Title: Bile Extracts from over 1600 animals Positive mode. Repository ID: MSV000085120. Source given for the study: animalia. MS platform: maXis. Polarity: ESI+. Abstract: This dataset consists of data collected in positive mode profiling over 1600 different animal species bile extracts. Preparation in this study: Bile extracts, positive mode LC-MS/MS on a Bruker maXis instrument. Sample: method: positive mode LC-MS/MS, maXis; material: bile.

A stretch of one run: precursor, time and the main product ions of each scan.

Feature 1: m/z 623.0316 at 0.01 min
125.9947 : 0.05
247.9337 : 0.04
269.9407 : 0.05
287.9485 : 0.05
289.9424 : 0.09
290.9301 : 0.04
291.9390 : 0.04
309.9534 : 0.03
311.9461 : 0.05
329.9590 : 0.06
331.9544 : 0.14
333.9524 : 0.05
351.9587 : 0.08
352.9493 : 0.04
353.9565 : 0.05
371.9691 : 0.03
373.9638 : 0.06
393.9693 : 0.19
395.9683 : 0.05
411.9843 : 0.03
413.9763 : 0.15
415.9726 : 0.15
455.9842 : 0.19
457.9874 : 0.08
475.9946 : 0.26
477.9888 : 0.40
478.9868 : 0.06
540.0073 : 1.00
541.0069 : 0.14
558.0162 : 0.33
559.0179 : 0.04
623.0316 : 0.88

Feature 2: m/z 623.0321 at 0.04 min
125.9950 : 0.04
168.0042 : 0.03
204.9763 : 0.05
245.9324 : 0.03
269.9371 : 0.06
287.9484 : 0.05
289.9407 : 0.08
290.9268 : 0.04
291.9357 : 0.05
311.9467 : 0.04
329.9573 : 0.04
331.9523 : 0.13
333.9515 : 0.05
349.9644 : 0.04
351.9597 : 0.08
352.9453 : 0.04
353.9560 : 0.08
373.9632 : 0.04
391.9748 : 0.04
393.9709 : 0.20
395.9633 : 0.05
411.9833 : 0.04
413.9766 : 0.14
415.9731 : 0.14
455.9889 : 0.25
457.9808 : 0.08
475.9932 : 0.26
477.9909 : 0.42
478.9872 : 0.05
540.0065 : 1.00
541.0114 : 0.14
558.0185 : 0.35
559.0181 : 0.05
623.0331 : 0.87

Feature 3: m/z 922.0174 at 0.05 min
304.2608 : 0.01
649.2281 : 0.01
677.8354 : 0.01
677.9832 : 0.02
789.9824 : 0.03
791.0158 : 0.01
922.0131 : 1.00

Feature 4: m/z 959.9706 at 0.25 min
104.1068 : 0.40
105.1066 : 0.07
122.9271 : 0.32
124.9226 : 0.05
165.9461 : 0.06
190.9115 : 0.17
206.8787 : 0.08
221.0217 : 0.19
226.9512 : 0.15
235.0370 : 0.06
236.9929 : 0.42
242.9253 : 0.45
245.0771 : 0.15
258.9026 : 0.22
261.0444 : 0.14
271.9493 : 0.06
274.8747 : 0.30
276.8693 : 0.07
280.0912 : 0.39
281.0908 : 0.07
291.9688 : 0.05
295.9747 : 0.12
296.0659 : 1.00
297.0645 : 0.08
298.0670 : 0.11
301.9468 : 0.09
365.1082 : 0.06
378.8883 : 0.09
381.0677 : 0.10
394.8752 : 0.10
418.8720 : 0.06
433.9441 : 0.06
462.8510 : 0.06
552.0441 : 0.05
618.9152 : 0.06
632.9766 : 0.05

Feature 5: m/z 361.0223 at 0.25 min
104.1103 : 0.52
104.9935 : 0.04
140.0678 : 0.09
158.9645 : 0.23
164.0637 : 0.04
165.9283 : 0.06
184.0984 : 0.09
194.9229 : 0.05
196.8788 : 0.04
198.9751 : 0.04
199.0755 : 0.05
214.0039 : 0.05
214.9556 : 0.06
221.0161 : 1.00
225.9878 : 0.05
226.9512 : 0.06
228.0524 : 0.04
234.9827 : 0.05
236.9950 : 0.63
243.9442 : 0.06
244.0827 : 0.08
245.1130 : 0.04
246.0903 : 0.08
271.0785 : 0.06
280.0215 : 0.06
280.0871 : 0.74
292.0081 : 0.04
296.0656 : 0.91
305.0832 : 0.05

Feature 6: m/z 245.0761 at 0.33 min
96.0135 : 0.13
97.0074 : 0.06
110.0639 : 0.06
112.0550 : 1.00
113.0382 : 0.98
114.0364 : 0.09
114.0718 : 0.09
116.0605 : 0.06
128.0754 : 0.07
130.0904 : 0.09
132.0826 : 0.09
139.0888 : 0.06
142.0999 : 0.13
144.1189 : 0.08
148.0980 : 0.06
153.0753 : 0.06
158.0799 : 0.06
175.1163 : 0.06
181.0964 : 0.21
184.0747 : 0.19
185.0305 : 0.06
185.0525 : 0.09
186.0860 : 0.08
187.0912 : 0.09
188.0894 : 0.08
203.1138 : 0.06
229.1263 : 0.06
231.0079 : 0.06

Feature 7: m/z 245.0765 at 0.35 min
95.0314 : 0.30
96.0134 : 0.06
102.0591 : 0.07
102.0905 : 0.06
107.0845 : 0.06
112.0534 : 1.00
113.0374 : 0.75
114.0676 : 0.07
115.0521 : 0.07
119.0903 : 0.06
126.0475 : 0.07
137.0317 : 0.07
138.0620 : 0.10
139.0694 : 0.06
141.0676 : 0.06
142.0907 : 0.11
146.0949 : 0.17
148.0616 : 0.05
149.0859 : 0.07
154.0739 : 0.08
155.0905 : 0.10
157.0381 : 0.06
158.0426 : 0.06
158.0917 : 0.08
171.0318 : 0.05
174.9900 : 0.07
175.1182 : 0.11
181.0648 : 0.07
184.0658 : 0.09
184.0918 : 0.07
186.0723 : 0.06
188.0974 : 0.16
209.0548 : 0.05
211.0957 : 0.06
230.1108 : 0.06
245.0804 : 0.17

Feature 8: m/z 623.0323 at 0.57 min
247.9344 : 0.04
248.9769 : 0.03
269.9332 : 0.04
289.9403 : 0.06
290.9280 : 0.04
291.9394 : 0.06
309.9459 : 0.04
329.9615 : 0.04
331.9532 : 0.11
333.9507 : 0.04
351.9596 : 0.06
352.9503 : 0.04
353.9559 : 0.04
371.9613 : 0.03
373.9656 : 0.05
391.9760 : 0.04
393.9694 : 0.21
395.9727 : 0.03
411.9758 : 0.03
413.9708 : 0.13
414.9712 : 0.03
415.9712 : 0.14
455.9888 : 0.19
457.9847 : 0.07
475.9943 : 0.18
477.9886 : 0.42
478.9814 : 0.06
540.0049 : 1.00
541.0101 : 0.11
558.0132 : 0.31
559.0192 : 0.04
623.0323 : 0.99

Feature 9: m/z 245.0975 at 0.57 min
95.0293 : 0.12
96.0215 : 0.05
109.0472 : 0.07
110.0259 : 0.07
112.0535 : 0.34
113.0322 : 0.15
116.0563 : 0.05
123.0470 : 0.07
124.0228 : 0.09
125.0700 : 0.11
126.0937 : 0.06
127.0508 : 0.13
127.0892 : 0.08
129.0118 : 0.05
132.0801 : 0.05
138.1004 : 0.07
141.1058 : 0.13
145.9778 : 0.05
148.0713 : 0.05
153.1052 : 0.10
158.1221 : 0.05
166.0872 : 0.06
176.0329 : 0.08
181.0991 : 1.00
182.0969 : 0.10
183.0977 : 0.06
185.0810 : 0.07
188.9228 : 0.08
208.0847 : 0.06
224.0210 : 0.07

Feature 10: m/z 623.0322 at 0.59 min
125.9940 : 0.03
204.9735 : 0.04
246.9254 : 0.03
269.9368 : 0.05
274.9329 : 0.04
287.9484 : 0.05
289.9428 : 0.09
290.9326 : 0.04
291.9474 : 0.04
292.9240 : 0.05
311.9514 : 0.04
329.9602 : 0.05
331.9540 : 0.12
333.9450 : 0.05
351.9595 : 0.11
352.9500 : 0.04
353.9510 : 0.06
373.9685 : 0.04
393.9676 : 0.21
395.9607 : 0.05
413.9750 : 0.17
415.9734 : 0.15
416.9622 : 0.03
455.9864 : 0.20
457.9827 : 0.07
475.9940 : 0.18
477.9909 : 0.40
478.9859 : 0.06
494.0046 : 0.04
540.0064 : 1.00
541.0032 : 0.12
558.0178 : 0.31
559.0110 : 0.04
623.0310 : 0.91

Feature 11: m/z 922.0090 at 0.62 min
105.1104 : 0.02
235.0460 : 0.02
258.1142 : 0.04
259.1176 : 0.02
280.0913 : 0.05
296.0569 : 0.04
407.1367 : 0.02
563.1577 : 0.02
671.0750 : 0.02
677.9945 : 0.02
789.9920 : 0.05
829.9183 : 0.02
833.2481 : 0.02
922.0161 : 1.00

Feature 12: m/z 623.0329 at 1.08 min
125.9923 : 0.05
248.9789 : 0.04
269.9357 : 0.05
274.9369 : 0.04
287.9486 : 0.05
289.9448 : 0.10
290.9317 : 0.04
291.9381 : 0.04
311.9476 : 0.04
329.9552 : 0.06
331.9544 : 0.13
333.9489 : 0.04
349.9667 : 0.04
351.9570 : 0.08
352.9477 : 0.03
353.9527 : 0.04
371.9706 : 0.03
373.9650 : 0.04
391.9728 : 0.04
393.9688 : 0.21
395.9682 : 0.04
413.9771 : 0.15
415.9725 : 0.15
455.9863 : 0.22
457.9822 : 0.06
475.9949 : 0.22
477.9885 : 0.42
478.9845 : 0.05
540.0063 : 1.00
541.0095 : 0.13
558.0161 : 0.36
623.0310 : 0.82

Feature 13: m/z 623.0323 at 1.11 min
125.9944 : 0.05
204.9757 : 0.03
269.9384 : 0.06
287.9480 : 0.05
289.9433 : 0.06
290.9265 : 0.04
291.9378 : 0.06
329.9566 : 0.04
331.9543 : 0.16
333.9498 : 0.05
349.9659 : 0.04
351.9622 : 0.08
352.9443 : 0.04
353.9541 : 0.07
373.9640 : 0.06
391.9784 : 0.03
393.9703 : 0.24
395.9565 : 0.04
411.9809 : 0.05
413.9782 : 0.16
415.9681 : 0.15
416.9582 : 0.04
455.9881 : 0.20
456.9919 : 0.04
457.9809 : 0.07
475.9926 : 0.25
476.9943 : 0.03
477.9882 : 0.45
478.9872 : 0.05
494.0005 : 0.03
540.0065 : 1.00
541.0092 : 0.15
558.0162 : 0.37
559.0159 : 0.04
623.0314 : 0.87

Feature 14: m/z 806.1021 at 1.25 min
185.0318 : 0.08
185.0783 : 1.00
187.0285 : 0.06
202.9607 : 0.06
549.9532 : 0.05
643.9907 : 0.26
644.0361 : 0.32
644.9126 : 0.06

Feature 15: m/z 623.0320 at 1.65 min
125.9929 : 0.04
245.9387 : 0.04
269.9345 : 0.04
274.9335 : 0.03
287.9473 : 0.05
289.9449 : 0.08
290.9300 : 0.05
291.9409 : 0.04
311.9492 : 0.03
329.9528 : 0.04
331.9513 : 0.13
333.9472 : 0.04
351.9554 : 0.11
353.9584 : 0.06
373.9632 : 0.05
391.9758 : 0.04
393.9693 : 0.24
395.9681 : 0.05
413.9774 : 0.15
415.9717 : 0.14
416.9547 : 0.04
455.9860 : 0.22
456.9882 : 0.04
457.9833 : 0.08
475.9940 : 0.24
477.9907 : 0.38
478.9846 : 0.04
540.0056 : 1.00
541.0056 : 0.11
558.0161 : 0.34
559.0269 : 0.05
623.0311 : 0.93

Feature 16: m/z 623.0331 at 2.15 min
125.9932 : 0.05
269.9383 : 0.04
274.9285 : 0.03
287.9448 : 0.05
289.9430 : 0.08
290.9309 : 0.04
291.9394 : 0.04
309.9519 : 0.03
311.9460 : 0.03
329.9633 : 0.05
331.9525 : 0.11
333.9484 : 0.04
349.9673 : 0.04
351.9612 : 0.09
353.9544 : 0.05
371.9650 : 0.04
373.9628 : 0.04
393.9696 : 0.22
395.9621 : 0.04
411.9762 : 0.04
413.9752 : 0.14
415.9722 : 0.15
416.9608 : 0.04
455.9866 : 0.18
457.9879 : 0.07
475.9932 : 0.26
477.9889 : 0.41
478.9870 : 0.06
540.0065 : 1.00
541.0132 : 0.13
558.0161 : 0.34
559.0186 : 0.04
602.0200 : 0.03
623.0308 : 0.85

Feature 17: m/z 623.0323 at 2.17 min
125.9934 : 0.03
204.9762 : 0.03
269.9379 : 0.05
287.9494 : 0.05
289.9439 : 0.07
290.9228 : 0.05
291.9382 : 0.04
309.9494 : 0.03
311.9442 : 0.04
329.9545 : 0.04
331.9525 : 0.11
351.9601 : 0.10
353.9550 : 0.05
373.9655 : 0.04
393.9709 : 0.21
395.9642 : 0.04
411.9783 : 0.03
413.9770 : 0.17
415.9717 : 0.13
416.9610 : 0.04
455.9849 : 0.19
457.9824 : 0.06
475.9930 : 0.27
477.9872 : 0.37
478.9856 : 0.05
540.0047 : 1.00
541.0087 : 0.12
558.0140 : 0.28
559.0170 : 0.04
602.0333 : 0.03
623.0327 : 0.86

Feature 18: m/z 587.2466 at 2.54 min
110.0742 : 0.06
114.0559 : 0.06
116.0749 : 0.17
128.0746 : 0.14
130.0677 : 0.08
171.0847 : 0.06
194.0753 : 0.10
198.0914 : 0.22
210.0973 : 0.07
215.0619 : 0.06
228.0833 : 0.08
228.1089 : 0.13
229.1095 : 0.08
230.1188 : 0.15
242.1093 : 0.06
244.1007 : 0.17
246.1159 : 0.13
247.1210 : 0.19
248.1343 : 0.07
263.1345 : 0.29
264.1230 : 0.39
265.1185 : 0.08
267.1488 : 0.08
314.1447 : 0.06
341.1491 : 1.00
342.1458 : 0.24
343.1491 : 0.11
353.1364 : 0.13
371.1744 : 0.15
389.1682 : 0.43
407.1789 : 0.18
408.1808 : 0.09
426.1740 : 0.17
551.2348 : 0.14
558.0218 : 0.06
569.2213 : 0.08

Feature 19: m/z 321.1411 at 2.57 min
105.0737 : 0.17
116.0575 : 0.05
116.0751 : 0.07
117.0727 : 0.06
129.0893 : 0.05
132.0827 : 0.44
133.0303 : 0.07
133.0798 : 0.12
136.0793 : 0.07
141.0643 : 0.06
176.0106 : 0.06
178.0867 : 1.00
179.0692 : 0.06
179.0956 : 0.14
180.0919 : 0.07
190.9535 : 0.06
223.1479 : 0.05
246.0791 : 0.07
248.0920 : 0.07
290.1409 : 0.05
315.1178 : 0.05

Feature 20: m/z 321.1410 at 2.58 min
105.0757 : 0.06
114.0692 : 0.06
116.0747 : 0.07
119.0758 : 0.05
132.0838 : 0.52
133.0887 : 0.11
149.1063 : 0.04
150.0618 : 0.06
164.0762 : 0.04
170.0504 : 0.03
171.1084 : 0.04
175.1227 : 0.04
178.0875 : 1.00
179.0780 : 0.07
180.0993 : 0.03
198.0981 : 0.04
199.1567 : 0.04
202.0746 : 0.04
208.1122 : 0.05
230.1408 : 0.04
231.0931 : 0.07
248.0505 : 0.04
274.1068 : 0.03
286.0747 : 0.04
309.1286 : 0.04
319.1740 : 0.04

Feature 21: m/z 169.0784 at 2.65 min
115.0337 : 0.04
115.0588 : 0.16
142.0605 : 0.08
169.0766 : 1.00

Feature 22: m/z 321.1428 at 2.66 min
99.0634 : 0.06
105.0686 : 0.15
116.0721 : 0.13
117.0570 : 0.06
122.0669 : 0.08
122.1058 : 0.06
130.0521 : 0.05
132.0834 : 0.73
133.0891 : 0.06
136.0748 : 0.09
178.0876 : 1.00
179.0900 : 0.17
180.0916 : 0.06
185.0957 : 0.05
189.1040 : 0.05
190.0959 : 0.08
191.0389 : 0.05
197.0689 : 0.05
200.0270 : 0.05
207.0924 : 0.05
209.0830 : 0.05
210.1361 : 0.05
224.9359 : 0.07
230.0084 : 0.06
232.1049 : 0.05
281.0533 : 0.05
301.1666 : 0.05

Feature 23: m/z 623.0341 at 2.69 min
125.9936 : 0.03
247.9333 : 0.03
248.9811 : 0.03
269.9383 : 0.06
287.9451 : 0.04
289.9468 : 0.06
290.9279 : 0.04
291.9391 : 0.05
309.9532 : 0.03
311.9442 : 0.03
329.9541 : 0.05
331.9523 : 0.10
333.9517 : 0.04
351.9592 : 0.07
353.9556 : 0.05
373.9645 : 0.04
391.9771 : 0.03
393.9678 : 0.23
395.9605 : 0.05
413.9766 : 0.14
414.9709 : 0.03
415.9711 : 0.18
416.9625 : 0.04
455.9868 : 0.18
457.9836 : 0.07
475.9940 : 0.22
477.9887 : 0.40
478.9740 : 0.05
540.0051 : 1.00
541.0092 : 0.10
558.0165 : 0.35
559.0239 : 0.04
623.0310 : 0.89

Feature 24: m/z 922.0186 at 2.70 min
195.0913 : 0.01
254.0801 : 0.01
296.1251 : 0.01
301.0064 : 0.02
301.0715 : 0.29
302.0658 : 0.07
303.0517 : 0.01
332.0378 : 0.02
422.2267 : 0.01
526.2139 : 0.02
622.0545 : 0.02
640.1787 : 0.01
644.0079 : 0.03
677.9537 : 0.01
677.9932 : 0.02
789.9685 : 0.03
790.0137 : 0.02
922.0132 : 1.00

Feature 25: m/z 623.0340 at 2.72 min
204.9779 : 0.04
269.9325 : 0.04
287.9488 : 0.06
289.9464 : 0.06
290.9276 : 0.05
291.9404 : 0.04
309.9521 : 0.04
329.9556 : 0.04
331.9548 : 0.14
333.9484 : 0.05
351.9608 : 0.11
353.9532 : 0.07
371.9655 : 0.04
373.9599 : 0.04
391.9776 : 0.03
393.9716 : 0.27
395.9588 : 0.05
413.9760 : 0.15
415.9719 : 0.18
455.9875 : 0.19
457.9827 : 0.07
475.9939 : 0.29
477.9873 : 0.39
478.9847 : 0.05
540.0045 : 1.00
541.0110 : 0.14
558.0156 : 0.35
559.0248 : 0.04
623.0314 : 0.99

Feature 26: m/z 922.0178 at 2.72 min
204.0816 : 0.01
274.0826 : 0.02
299.1263 : 0.02
301.0755 : 0.11
321.9344 : 0.01
341.1248 : 0.01
469.2476 : 0.01
495.0967 : 0.02
613.6248 : 0.02
677.9673 : 0.02
686.5618 : 0.01
755.0179 : 0.01
789.8576 : 0.01
789.9542 : 0.02
789.9991 : 0.03
922.0161 : 1.00

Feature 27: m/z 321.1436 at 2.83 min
105.0739 : 0.09
116.0712 : 0.06
117.0614 : 0.03
119.0762 : 0.04
120.0757 : 0.02
130.0641 : 0.04
132.0831 : 0.66
133.0833 : 0.06
178.0868 : 1.00
179.0912 : 0.13

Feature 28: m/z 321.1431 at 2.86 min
105.0753 : 0.11
115.0573 : 0.03
116.0724 : 0.06
117.0542 : 0.02
130.0675 : 0.02
132.0828 : 0.51
133.0831 : 0.05
178.0884 : 1.00
179.0912 : 0.11

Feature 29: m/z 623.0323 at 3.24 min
125.9935 : 0.04
245.9378 : 0.03
247.9339 : 0.04
269.9402 : 0.05
287.9471 : 0.04
289.9398 : 0.06
290.9289 : 0.05
291.9367 : 0.09
311.9458 : 0.04
329.9590 : 0.04
331.9534 : 0.15
333.9517 : 0.05
351.9581 : 0.10
352.9502 : 0.04
353.9590 : 0.05
373.9648 : 0.06
393.9705 : 0.27
395.9646 : 0.05
413.9750 : 0.19
414.9653 : 0.04
415.9687 : 0.13
416.9574 : 0.04
455.9883 : 0.20
457.9844 : 0.08
475.9938 : 0.22
477.9889 : 0.39
478.9850 : 0.06
540.0052 : 1.00
541.0091 : 0.14
558.0181 : 0.35
559.0204 : 0.06
602.0256 : 0.04
623.0320 : 0.97

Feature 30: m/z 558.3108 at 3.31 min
115.0667 : 0.06
132.1045 : 0.12
167.0829 : 0.06
189.0802 : 0.06
189.1229 : 0.11
198.1257 : 0.13
199.0688 : 0.06
199.1790 : 1.00
200.1814 : 0.12
207.0766 : 0.06
214.0857 : 0.06
217.0944 : 0.07
226.1221 : 0.21
227.1245 : 0.15
227.1759 : 0.86
228.1840 : 0.21
230.1098 : 0.07
237.1451 : 0.06
245.1257 : 0.06
249.0879 : 0.12
278.1208 : 0.09
280.1589 : 0.08
292.1160 : 0.06
299.1454 : 0.06
299.1812 : 0.11
300.1547 : 0.07
309.1561 : 0.07
311.1291 : 0.06
326.2447 : 0.16
327.1653 : 0.12
341.6896 : 0.06
364.1136 : 0.06
474.1896 : 0.13
491.2317 : 0.08
502.2269 : 0.06
530.2523 : 0.07

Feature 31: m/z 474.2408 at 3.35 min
110.0751 : 1.00
120.0814 : 0.54
126.0633 : 0.12
140.0787 : 0.09
141.1045 : 0.18
156.0909 : 0.14
192.0959 : 0.09
197.1621 : 0.09
199.1093 : 0.09
201.1297 : 0.10
209.1035 : 0.22
210.1024 : 0.10
223.1536 : 0.11
225.0973 : 0.10
227.1143 : 0.49
229.1261 : 0.09
234.1374 : 0.13
260.1140 : 0.12
278.1184 : 0.19
296.1346 : 0.39
297.1210 : 0.10
297.1438 : 0.10
316.1926 : 0.24
322.6729 : 0.09
326.1455 : 0.09
326.1831 : 0.17
336.1493 : 0.10
359.1715 : 0.09
377.2354 : 0.09
381.2267 : 0.12
385.1300 : 0.09
391.2016 : 0.09
405.2090 : 0.10
409.1859 : 0.09
409.2188 : 0.19
429.2841 : 0.13

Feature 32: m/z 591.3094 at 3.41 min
103.0497 : 0.06
110.0723 : 0.07
131.0775 : 0.04
140.0794 : 0.06
159.0943 : 0.05
181.0975 : 0.08
183.1111 : 0.05
183.1455 : 0.06
194.1136 : 0.07
199.1127 : 0.05
214.1176 : 0.05
227.1185 : 0.05
229.1218 : 0.06
229.1577 : 0.05
231.1089 : 0.05
234.1466 : 0.06
235.1008 : 0.06
252.0987 : 0.04
263.1224 : 0.08
264.2188 : 0.05
272.0939 : 0.07
279.1369 : 0.05
323.1651 : 0.06
354.2050 : 0.05
374.1678 : 0.05
374.2095 : 0.05
401.1222 : 0.05
421.1708 : 0.05
466.2939 : 0.49
467.3000 : 0.13
477.1513 : 0.06
477.2202 : 0.05
482.2067 : 0.05
573.2241 : 0.05
573.2817 : 0.05
591.3096 : 1.00

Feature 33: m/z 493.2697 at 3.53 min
114.0738 : 0.07
120.0800 : 0.08
126.0230 : 0.11
145.1089 : 0.05
155.0883 : 0.09
157.0984 : 0.05
160.1167 : 0.05
183.1217 : 0.05
185.1277 : 0.09
187.1190 : 0.05
197.1340 : 0.13
208.0623 : 0.14
209.1313 : 0.14
211.1381 : 0.08
212.1418 : 0.06
215.1419 : 0.17
227.1422 : 0.07
247.1471 : 0.07
255.0830 : 0.05
265.1009 : 0.06
275.1665 : 0.05
276.1772 : 0.06
289.1984 : 0.07
293.1393 : 0.06
293.1881 : 0.09
315.2189 : 0.08
333.2246 : 0.09
349.2512 : 0.06
350.2436 : 0.41
351.2550 : 0.12
368.2548 : 0.19
369.2578 : 0.11
381.1419 : 0.08
475.2526 : 0.38
476.2625 : 0.19
493.2698 : 1.00

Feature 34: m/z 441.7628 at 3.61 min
114.0625 : 0.08
157.0860 : 0.06
162.0931 : 0.07
169.1330 : 0.15
173.1229 : 0.05
183.1502 : 0.06
184.0472 : 0.07
184.0955 : 1.00
185.1047 : 0.18
194.0797 : 0.07
197.1178 : 0.12
210.0851 : 0.06
217.1339 : 0.12
221.1433 : 0.06
227.1057 : 0.06
229.1560 : 0.85
230.1477 : 0.09
240.1344 : 0.05
242.1170 : 0.07
257.2225 : 0.06
261.0918 : 0.05
283.1667 : 0.16
305.1162 : 0.08
311.1607 : 0.07
313.6926 : 0.13
314.6841 : 0.07
321.1745 : 0.05
327.6899 : 0.06
336.2032 : 0.07
353.2389 : 0.11
362.2266 : 0.06
363.2020 : 0.06
376.2022 : 0.05
383.1469 : 0.07
410.2618 : 0.06
423.2129 : 0.07

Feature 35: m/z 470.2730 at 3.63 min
120.0833 : 0.11
127.0924 : 0.20
128.0217 : 0.07
129.0656 : 0.07
155.0815 : 0.11
170.0644 : 0.08
172.0358 : 0.07
178.0797 : 0.09
183.1538 : 0.09
184.0760 : 0.08
223.1102 : 0.08
226.1500 : 0.08
229.1116 : 0.08
229.1553 : 1.00
230.1589 : 0.16
243.1823 : 0.07
254.1590 : 0.11
266.1315 : 0.07
302.1445 : 0.08
312.1863 : 0.08
322.1432 : 0.07
326.1657 : 0.07
331.2061 : 0.09
332.6900 : 0.07
349.1207 : 0.08
356.1855 : 0.07
363.1192 : 0.07
367.1107 : 0.08
382.2490 : 0.08
410.2517 : 0.18
411.2341 : 0.09
427.2535 : 0.07
427.2923 : 0.09
433.2248 : 0.08
467.2161 : 0.09
468.2014 : 0.09

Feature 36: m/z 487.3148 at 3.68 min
114.0729 : 0.03
114.0957 : 0.06
119.0910 : 0.01
126.0923 : 0.03
140.1099 : 0.01
157.0980 : 0.02
158.0848 : 0.02
164.1098 : 0.02
166.1281 : 0.02
170.1065 : 0.01
171.1257 : 0.02
173.0899 : 0.02
178.1095 : 0.02
179.1324 : 0.04
180.1423 : 0.05
183.1166 : 0.02
197.1351 : 0.05
207.1152 : 0.01
208.1192 : 0.02
209.1359 : 0.02
211.1497 : 0.02
215.1435 : 0.05
216.1358 : 0.03
221.1353 : 0.02
249.1610 : 0.01
275.1824 : 0.02
284.1862 : 0.01
311.2361 : 0.02
345.1190 : 0.01
412.2787 : 0.02
425.3084 : 0.03
430.2931 : 0.02
469.2140 : 0.01
469.3068 : 0.20
470.3053 : 0.07
487.3178 : 1.00

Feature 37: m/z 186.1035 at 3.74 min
98.9703 : 0.01
103.0541 : 0.06
104.0602 : 0.02
115.0554 : 0.02
117.0610 : 0.03
118.0391 : 0.01
118.0667 : 0.03
128.0238 : 0.01
128.0514 : 0.03
129.0614 : 0.02
130.0677 : 0.13
143.0642 : 0.05
144.0666 : 0.08
146.0474 : 0.01
146.0663 : 0.04
155.0675 : 0.05
157.0760 : 0.04
159.0954 : 0.12
160.0990 : 0.05
170.0439 : 0.02
170.0723 : 0.15
171.0105 : 0.02
171.0443 : 0.03
171.0818 : 0.43
172.0789 : 0.04
184.0880 : 0.08
186.1043 : 1.00

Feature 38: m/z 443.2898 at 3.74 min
136.1123 : 0.09
137.0986 : 0.27
143.0867 : 0.09
145.0986 : 0.18
149.1007 : 0.10
155.0840 : 0.09
158.0857 : 0.24
171.1129 : 0.10
172.1131 : 0.21
183.1088 : 0.12
184.0970 : 0.29
189.1307 : 0.13
195.1190 : 0.21
197.0988 : 0.09
197.1298 : 0.17
199.1451 : 0.10
209.1261 : 0.18
213.1289 : 0.14
215.1437 : 0.09
216.1488 : 0.16
221.1338 : 0.20
223.1108 : 0.09
225.1288 : 0.14
227.1444 : 0.24
229.1435 : 0.10
233.1356 : 0.09
235.1479 : 0.16
241.1547 : 0.13
268.1711 : 0.10
333.0895 : 0.09
333.2104 : 0.23
351.2341 : 0.19
352.2374 : 0.11
425.2788 : 0.76
426.2792 : 0.33
443.2908 : 1.00

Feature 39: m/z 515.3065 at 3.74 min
104.1110 : 0.06
115.0909 : 0.08
116.0747 : 0.07
136.0749 : 0.10
144.1015 : 0.05
152.0438 : 0.05
157.1027 : 0.07
158.0830 : 0.05
167.0860 : 0.06
176.0749 : 0.07
183.1198 : 0.05
197.1312 : 0.08
199.1343 : 0.07
200.0956 : 0.05
207.1331 : 0.07
208.1418 : 0.06
211.1473 : 0.06
215.1403 : 0.11
227.1407 : 0.06
229.1515 : 0.06
261.1651 : 0.08
263.1936 : 0.07
264.1750 : 0.05
267.0963 : 0.05
275.1853 : 0.08
276.0904 : 0.06
307.1991 : 0.07
318.2357 : 0.06
324.2053 : 0.06
335.2048 : 0.05
335.2386 : 0.08
353.2419 : 0.05
460.2565 : 0.09
497.2921 : 0.20
498.3009 : 0.09
515.3040 : 1.00

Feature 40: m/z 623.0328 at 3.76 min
125.9936 : 0.04
269.9393 : 0.04
287.9464 : 0.05
289.9420 : 0.08
290.9276 : 0.04
291.9432 : 0.04
311.9436 : 0.04
329.9594 : 0.04
331.9530 : 0.12
333.9513 : 0.05
351.9575 : 0.09
352.9438 : 0.04
353.9561 : 0.06
373.9670 : 0.03
391.9791 : 0.04
393.9686 : 0.24
395.9659 : 0.05
411.9850 : 0.03
413.9754 : 0.13
415.9717 : 0.14
455.9880 : 0.19
457.9831 : 0.06
475.9928 : 0.26
477.9879 : 0.37
478.9833 : 0.06
540.0071 : 1.00
541.0112 : 0.13
558.0190 : 0.31
559.0069 : 0.04
559.0214 : 0.03
623.0326 : 0.84
